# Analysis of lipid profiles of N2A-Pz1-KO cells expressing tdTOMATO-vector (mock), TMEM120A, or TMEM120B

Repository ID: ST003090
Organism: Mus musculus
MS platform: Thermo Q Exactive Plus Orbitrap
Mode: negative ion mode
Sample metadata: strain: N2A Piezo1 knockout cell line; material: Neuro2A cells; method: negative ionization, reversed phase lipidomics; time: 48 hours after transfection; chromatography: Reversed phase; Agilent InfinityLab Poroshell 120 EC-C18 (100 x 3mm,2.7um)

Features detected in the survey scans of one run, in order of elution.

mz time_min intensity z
586.5162 14.02 2.9e5 1
857.6314 14.02 2.9e5 -
436.4239 14.02 2.6e5 -
293.1792 14.02 2.5e5 -
802.5620 14.02 2.3e5 -
499.3638 14.02 2.2e5 -
1448.1446 14.02 2.2e5 1
1540.1580 14.02 1.7e5 -
741.5640 14.02 1.7e5 -
341.1954 14.02 1.2e5 -
559.4974 14.03 5.3e5 1
1554.1417 14.03 4.7e5 1
266.1511 14.03 4.5e5 -
912.6337 14.03 3.5e5 1
919.6285 14.03 2.7e5 -
804.5575 14.03 2.7e5 -
838.2786 14.03 2.2e5 -
229.8296 14.03 1.4e5 -
623.0144 14.05 6.5e5 -
1608.2088 14.05 5.4e5 1
1154.9690 14.05 5.1e5 1
792.6145 14.05 4.5e5 1
1633.2112 14.05 3.7e5 -
784.5494 14.05 3.2e5 -
689.5505 14.05 3.0e5 -
1112.9588 14.05 3.0e5 1
1607.1973 14.05 2.5e5 -
858.2842 14.05 1.7e5 -
780.5560 14.06 6.3e5 -
814.6428 14.06 4.6e5 -
919.3548 14.06 3.7e5 -
633.6189 14.06 3.7e5 -
367.3705 14.06 3.6e5 -
527.4463 14.06 3.2e5 -
429.3754 14.06 2.6e5 -
921.6443 14.06 2.3e5 -
884.6413 14.06 2.1e5 -
297.2434 14.06 1.6e5 -
233.1547 14.06 1.5e5 -
463.3459 14.06 1.3e5 -
435.4206 14.07 7.0e5 -
818.5728 14.07 6.8e5 1
449.3611 14.07 5.9e5 1
473.3822 14.07 4.6e5 -
850.6044 14.07 4.5e5 -
605.4781 14.07 4.0e5 -
892.6462 14.07 2.7e5 -
1531.1487 14.07 2.4e5 -
211.6590 14.07 1.5e5 -
1618.2304 14.09 6.8e5 1
1490.1536 14.09 5.3e5 1
846.5840 14.09 4.9e5 -
659.5463 14.09 4.5e5 -
772.5890 14.09 3.6e5 -
878.6307 14.09 3.2e5 -
846.5923 14.09 3.1e5 -
473.2823 14.09 2.8e5 -
561.4945 14.09 1.7e5 -
785.5532 14.09 1.7e5 -
438.4396 14.10 3.1e5 -
1580.1600 14.10 3.1e5 1
427.3792 14.10 2.3e5 -
313.1644 14.10 1.3e5 -
907.6863 14.11 5.6e5 -
1556.1586 14.11 4.3e5 -
930.6338 14.11 3.6e5 -
601.5157 14.11 3.2e5 -
1326.6385 14.11 2.4e5 -
564.5357 14.11 1.9e5 -
823.2984 14.11 1.7e5 1
909.6443 14.13 5.5e5 -
773.5706 14.13 2.6e5 -
850.5613 14.13 2.4e5 -
298.1561 14.13 1.9e5 -
699.4791 14.13 1.7e5 -
723.0091 14.13 1.3e5 -
786.5308 14.13 1.1e5 -
727.5305 14.13 1.0e5 -
1516.1679 14.14 4.2e5 1
649.5045 14.14 2.3e5 -
1506.1442 14.14 1.6e5 -
1310.0986 14.14 1.5e5 -
327.1800 14.14 1.2e5 -
1660.2498 14.15 5.8e5 1
1540.1673 14.15 3.2e5 1
832.6639 14.15 2.8e5 -
555.5359 14.15 2.5e5 -
643.4960 14.15 2.5e5 -
797.5821 14.15 2.5e5 -
1004.2830 14.15 2.3e5 -
1214.5146 14.15 2.0e5 -
810.5648 14.15 1.9e5 -
660.5499 14.15 1.8e5 -
267.1436 14.15 1.5e5 -
835.5675 14.15 1.4e5 -
627.5317 14.17 5.0e5 1
1557.1634 14.17 4.7e5 -
1023.2788 14.17 3.3e5 -
920.6406 14.17 3.2e5 -
1582.1739 14.17 2.9e5 1
834.6236 14.17 2.5e5 -
910.6472 14.17 2.2e5 -
849.3174 14.17 1.5e5 -
575.4445 14.17 1.5e5 -
864.5741 14.17 1.5e5 -
834.5305 14.17 1.2e5 -
600.5125 14.18 6.3e5 -
1559.1800 14.18 3.9e5 -
740.5607 14.18 3.9e5 -
1018.3540 14.18 2.6e5 -
602.5091 14.18 1.7e5 -
1507.1511 14.18 1.6e5 -
853.6401 14.18 1.6e5 -
1686.2618 14.18 1.5e5 1
840.6607 14.18 1.4e5 -
1490.1143 14.18 1.3e5 -
1005.7322 14.18 1.0e5 -
651.5762 14.20 6.9e5 1
782.5717 14.20 5.1e5 1
880.6464 14.20 3.3e5 1
699.5427 14.20 3.1e5 1
875.6169 14.20 2.6e5 -
579.3937 14.20 2.1e5 -
419.3892 14.20 1.9e5 -
885.6451 14.20 1.5e5 -
757.5778 14.20 1.4e5 -
825.5811 14.20 1.4e5 -
866.6756 14.20 1.4e5 -
851.5647 14.20 1.2e5 -
922.6567 14.21 2.9e5 1
998.2576 14.21 2.5e5 -
481.4260 14.21 1.9e5 -
1558.1749 14.22 4.6e5 -
859.6465 14.22 4.2e5 -
1595.2360 14.22 3.5e5 -
1493.1721 14.22 2.6e5 -
1397.8849 14.22 2.4e5 1
1560.1824 14.22 2.4e5 -
876.5766 14.22 1.9e5 -
1030.7434 14.22 1.1e5 -
954.6457 14.24 5.3e5 1
717.5641 14.24 4.2e5 1
844.6465 14.24 3.7e5 -
705.6779 14.24 3.5e5 1
831.6607 14.24 2.9e5 -
1542.1778 14.24 2.9e5 1
934.6564 14.24 2.7e5 1
774.5678 14.24 1.5e5 -
677.6832 14.24 1.0e5 -
626.5283 14.25 2.2e5 -
824.5781 14.25 2.1e5 -
1097.2488 14.25 2.1e5 -
653.5472 14.25 1.9e5 -
601.4601 14.25 1.9e5 -
669.5113 14.25 1.7e5 -
834.5646 14.25 1.6e5 -
885.5526 14.25 1.4e5 -
818.2776 14.25 1.0e5 -
1554.2375 14.25 1.0e5 -
861.5529 14.25 9.8e4 -
1620.2464 14.26 5.3e5 1
555.4418 14.26 4.6e5 1
782.5871 14.26 1.9e5 -
888.6340 14.28 6.2e5 -
857.6504 14.28 5.5e5 -
820.5875 14.28 3.7e5 1
754.6226 14.28 2.0e5 -
407.3893 14.28 1.7e5 -
949.3123 14.28 1.2e5 -
626.5733 14.28 1.2e5 -
432.8677 14.28 8.3e4 -
1180.3061 14.29 5.2e5 -
758.5730 14.29 4.3e5 -
1122.2699 14.29 4.0e5 -
638.5729 14.29 3.2e5 1
699.5218 14.29 2.9e5 -
1014.5304 14.29 1.1e5 -
675.5220 14.31 6.4e5 -
809.6050 14.31 4.5e5 -
1580.2540 14.31 3.3e5 1
742.5759 14.31 2.9e5 -
852.5771 14.31 2.6e5 1
784.5863 14.31 2.1e5 -
1235.8391 14.31 1.8e5 1
695.5290 14.31 1.6e5 -
313.0784 14.32 4.6e5 -
1518.1832 14.32 3.9e5 1
759.5788 14.32 3.8e5 1
599.5286 14.32 3.6e5 1
1606.2686 14.32 3.1e5 1
868.6466 14.32 3.1e5 1
1646.2725 14.32 2.4e5 -
627.4761 14.32 2.0e5 1
810.5977 14.32 1.9e5 -
538.4918 14.32 1.3e5 -
293.1757 14.32 8.8e4 -
626.5479 14.33 5.9e5 1
886.6568 14.33 5.0e5 1
895.6651 14.33 3.7e5 -
889.6373 14.33 3.4e5 -
